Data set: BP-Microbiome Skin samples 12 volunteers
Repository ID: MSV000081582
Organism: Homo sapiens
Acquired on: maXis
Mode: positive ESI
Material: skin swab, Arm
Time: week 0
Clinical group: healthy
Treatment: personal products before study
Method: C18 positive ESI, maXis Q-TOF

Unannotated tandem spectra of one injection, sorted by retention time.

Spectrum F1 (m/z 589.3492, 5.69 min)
Product m/z	Int.
192.955	269
279.864	273
282.220	249
289.143	1000
289.185	289
290.148	399
306.165	336
313.168	245
365.268	249
435.322	344

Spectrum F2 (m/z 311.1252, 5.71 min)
Product m/z	Int.
125.096	94
142.940	183
144.930	96
155.155	131
161.077	111
254.097	98
262.728	91
268.262	91
309.192	81
311.124	1000

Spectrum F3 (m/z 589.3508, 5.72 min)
Product m/z	Int.
120.956	520
157.090	292
174.979	275
279.093	319
289.142	1000
306.169	341
325.151	332
339.157	266
399.245	271
549.236	284

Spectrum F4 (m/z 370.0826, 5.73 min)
Product m/z	Int.
104.068	331
166.065	388
167.066	420
171.069	828
174.059	554
213.071	427
230.056	338
245.055	376
277.026	1000
279.010	395

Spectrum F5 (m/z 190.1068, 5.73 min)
Product m/z	Int.
87.041	612
121.104	447
130.084	1000
144.105	753
172.952	329
173.153	694

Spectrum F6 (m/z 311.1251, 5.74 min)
Product m/z	Int.
102.056	192
114.092	159
117.056	181
123.081	203
124.996	184
201.154	197
234.927	186
240.126	178
268.260	269
311.124	1000

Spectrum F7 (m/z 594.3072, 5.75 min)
Product m/z	Int.
292.138	203
308.148	180
311.126	1000
312.132	261
313.130	214
329.138	292
352.140	186
367.841	200
487.755	190
552.190	203

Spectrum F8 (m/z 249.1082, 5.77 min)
Product m/z	Int.
116.873	51
158.932	356
191.090	415
204.114	398
208.052	407
222.011	373
227.197	127
232.102	322
249.111	1000

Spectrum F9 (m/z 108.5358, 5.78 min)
Product m/z	Int.
83.271	32
87.002	299
97.514	332
98.512	1000

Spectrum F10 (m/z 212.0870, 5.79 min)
Product m/z	Int.
97.109	395
118.961	232
130.088	432
167.094	263
176.035	337
176.061	305
195.125	284
195.991	258
198.134	274
212.087	1000

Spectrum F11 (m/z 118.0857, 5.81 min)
Product m/z	Int.
100.024	306
100.998	225
118.088	1000

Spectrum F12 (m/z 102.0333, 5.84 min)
Product m/z	Int.
79.016	374
84.956	80
85.033	444
85.049	208
88.023	1000
88.081	53
97.025	743

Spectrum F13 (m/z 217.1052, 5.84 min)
Product m/z	Int.
149.982	234
158.079	386
217.106	1000

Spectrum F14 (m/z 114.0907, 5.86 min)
Product m/z	Int.
101.932	73
114.090	1000

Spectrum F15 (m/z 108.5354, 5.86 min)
Product m/z	Int.
89.003	736
93.056	556
97.996	639
98.016	1000
99.046	208

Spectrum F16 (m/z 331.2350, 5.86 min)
Product m/z	Int.
83.021	464
118.952	370
149.060	413
221.005	500
238.091	457
249.181	507
271.203	1000
289.944	362
292.077	493
315.198	355

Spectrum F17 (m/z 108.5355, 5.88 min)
Product m/z	Int.
85.156	333
87.006	466
90.945	314
97.023	94
98.510	1000

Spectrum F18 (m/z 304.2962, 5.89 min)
Product m/z	Int.
83.050	247
91.054	575
96.868	201
211.126	265
212.236	228
226.778	274
285.282	580
286.279	297
289.138	265
304.297	1000

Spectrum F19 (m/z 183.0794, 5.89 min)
Product m/z	Int.
105.034	1000
106.034	235
106.939	265
114.966	355
137.016	301
159.973	374
165.088	319
177.981	410
183.080	621

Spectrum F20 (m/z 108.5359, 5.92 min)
Product m/z	Int.
87.005	848
96.008	810
97.029	1000
98.013	924
106.034	759

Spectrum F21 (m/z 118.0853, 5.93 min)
Product m/z	Int.
118.085	1000
118.125	199

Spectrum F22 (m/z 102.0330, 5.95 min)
Product m/z	Int.
79.018	359
88.024	1000
97.028	993
100.032	393

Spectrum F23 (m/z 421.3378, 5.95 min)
Product m/z	Int.
126.052	518
127.148	973
212.083	573
233.127	436
252.932	436
276.198	618
320.059	491
363.334	609
405.145	473
421.344	1000

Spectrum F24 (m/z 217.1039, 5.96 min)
Product m/z	Int.
84.959	804
128.949	643
148.973	679
176.090	768
176.970	607
177.017	876
199.103	1000

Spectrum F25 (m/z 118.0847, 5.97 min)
Product m/z	Int.
78.967	203
89.975	158
118.084	1000

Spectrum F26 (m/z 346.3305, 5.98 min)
Product m/z	Int.
157.112	319
179.174	382
259.083	299
305.126	382
306.155	417
310.238	431
310.301	549
327.269	299
332.356	333
346.326	1000

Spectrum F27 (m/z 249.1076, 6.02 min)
Product m/z	Int.
98.987	554
141.061	455
177.859	205
186.917	348
187.132	500
230.080	491
231.155	232
231.185	188
249.108	1000

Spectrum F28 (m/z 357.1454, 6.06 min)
Product m/z	Int.
84.044	166
130.047	157
148.057	275
298.217	175
313.169	169
319.231	160
321.255	166
332.675	166
341.239	177
357.146	1000

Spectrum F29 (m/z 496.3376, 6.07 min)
Product m/z	Int.
99.044	512
104.105	585
115.109	480
133.088	528
137.041	520
143.111	683
184.069	1000
185.022	520
331.143	536
372.170	463

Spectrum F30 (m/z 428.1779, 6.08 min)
Product m/z	Int.
133.082	309
212.086	279
254.137	294
277.177	289
351.205	377
405.160	1000
406.168	373
423.169	363
425.191	284
428.172	529

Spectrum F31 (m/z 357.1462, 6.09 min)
Product m/z	Int.
102.056	204
130.051	163
203.016	195
241.221	207
294.968	201
296.288	228
337.322	163
338.275	183
355.149	172
357.146	1000

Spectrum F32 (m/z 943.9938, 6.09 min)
Product m/z	Int.
274.140	322
275.161	409
295.228	403
335.193	342
355.147	403
449.122	315
594.965	383
598.992	349
805.167	329
943.990	1000

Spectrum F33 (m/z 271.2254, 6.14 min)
Product m/z	Int.
83.086	1000
105.054	662
111.080	649
117.995	689
125.134	649
165.162	649
230.146	649
253.036	514
253.163	541
254.220	770

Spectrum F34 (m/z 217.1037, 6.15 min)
Product m/z	Int.
118.945	500
156.973	281
158.077	719
176.074	477
194.979	516
195.007	281
200.078	312
201.125	375
217.102	1000

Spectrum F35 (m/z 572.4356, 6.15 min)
Product m/z	Int.
133.081	467
329.167	410
359.132	574
367.060	517
371.160	451
412.804	402
416.265	402
527.074	402
569.348	451
572.433	1000

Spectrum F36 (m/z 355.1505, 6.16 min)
Product m/z	Int.
127.121	436
154.122	428
217.089	391
277.220	391
298.891	398
301.080	406
314.222	376
318.216	496
353.193	406
355.148	1000

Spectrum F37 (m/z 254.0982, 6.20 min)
Product m/z	Int.
98.101	311
105.068	242
109.098	218
123.112	230
166.088	258
172.095	351
179.182	274
186.115	282
231.945	214
254.097	1000

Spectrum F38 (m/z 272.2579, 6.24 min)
Product m/z	Int.
97.103	233
125.080	207
149.136	211
210.139	168
212.092	168
217.191	185
226.940	211
237.227	203
255.226	276
272.254	1000

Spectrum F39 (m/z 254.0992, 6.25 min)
Product m/z	Int.
95.090	478
99.117	395
109.100	382
123.114	299
153.107	363
172.096	1000
177.002	363
219.200	357
245.112	388
254.102	981

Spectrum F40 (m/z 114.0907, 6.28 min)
Product m/z	Int.
108.955	175
114.091	1000

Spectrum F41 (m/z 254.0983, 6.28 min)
Product m/z	Int.
85.099	173
111.040	230
133.084	187
172.094	668
173.100	194
227.030	208
232.147	230
236.007	223
237.222	226
254.099	1000

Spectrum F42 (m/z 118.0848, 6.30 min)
Product m/z	Int.
83.643	266
90.946	240
118.084	1000

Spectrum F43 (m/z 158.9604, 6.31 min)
Product m/z	Int.
90.977	1000
90.996	705
95.082	918
117.019	377
117.957	590
128.947	754
146.961	803

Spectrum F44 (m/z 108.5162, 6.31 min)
Product m/z	Int.
88.026	336
91.939	245
97.511	260
98.510	1000
98.564	143
98.597	102
99.236	117
100.312	83

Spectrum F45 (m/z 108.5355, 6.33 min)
Product m/z	Int.
87.006	1000
98.010	820

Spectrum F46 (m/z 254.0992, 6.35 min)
Product m/z	Int.
95.084	172
133.089	175
137.074	168
172.095	1000
173.106	182
186.117	178
194.921	178
195.199	182
221.147	195
254.096	429

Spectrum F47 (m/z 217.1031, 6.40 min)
Product m/z	Int.
80.942	97
158.962	398
163.101	416
177.112	620
182.997	177
189.079	496
191.109	248
199.165	469
200.148	558
217.101	1000

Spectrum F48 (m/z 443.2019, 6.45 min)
Product m/z	Int.
107.077	294
191.005	271
195.124	249
275.274	257
312.041	223
340.256	242
408.205	234
419.174	323
424.192	249
443.206	1000

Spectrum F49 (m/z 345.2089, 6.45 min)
Product m/z	Int.
91.052	289
111.080	208
197.092	188
233.075	279
240.977	260
305.092	192
327.122	234
327.198	406
328.196	208
345.207	1000

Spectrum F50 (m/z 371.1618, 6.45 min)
Product m/z	Int.
154.994	132
160.011	130
181.020	156
283.260	169
325.327	153
337.304	127
341.233	153
354.274	151
369.253	130
371.162	1000

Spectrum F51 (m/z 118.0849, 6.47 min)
Product m/z	Int.
106.925	72
107.272	42
115.545	170
118.085	1000

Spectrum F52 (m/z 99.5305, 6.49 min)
Product m/z	Int.
79.017	913
80.994	957
87.006	928
88.024	1000
91.023	753
97.003	971
97.027	898

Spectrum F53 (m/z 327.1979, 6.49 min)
Product m/z	Int.
91.055	889
135.044	1000
245.081	537
285.278	824
285.987	611
288.092	685
290.902	638
304.300	463
309.175	463
327.202	620

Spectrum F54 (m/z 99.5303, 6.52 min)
Product m/z	Int.
79.017	724
81.003	1000
97.030	803

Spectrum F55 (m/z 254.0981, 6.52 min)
Product m/z	Int.
93.073	351
123.114	412
135.114	374
145.049	481
163.073	336
172.096	809
192.017	397
195.085	489
231.091	519
254.096	1000

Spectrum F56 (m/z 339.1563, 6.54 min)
Product m/z	Int.
103.038	372
114.066	372
142.936	752
205.021	427
232.141	359
253.106	407
280.040	365
301.141	324
321.323	379
339.160	1000

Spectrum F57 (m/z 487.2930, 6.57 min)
Product m/z	Int.
83.019	439
89.063	312
133.093	349
178.109	376
195.121	312
213.123	312
239.147	402
254.110	328
407.336	1000
485.226	513

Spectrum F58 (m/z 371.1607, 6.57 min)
Product m/z	Int.
119.087	467
156.098	492
231.079	492
238.202	517
268.264	933
282.160	592
320.839	475
356.766	475
369.173	908
371.161	1000

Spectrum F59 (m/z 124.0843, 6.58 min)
Product m/z	Int.
83.034	170
97.029	230
124.087	1000

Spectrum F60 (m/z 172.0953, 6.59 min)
Product m/z	Int.
109.030	469
119.045	432
130.092	532
130.964	1000
132.054	162
135.913	351
148.975	333
149.000	315
172.095	613
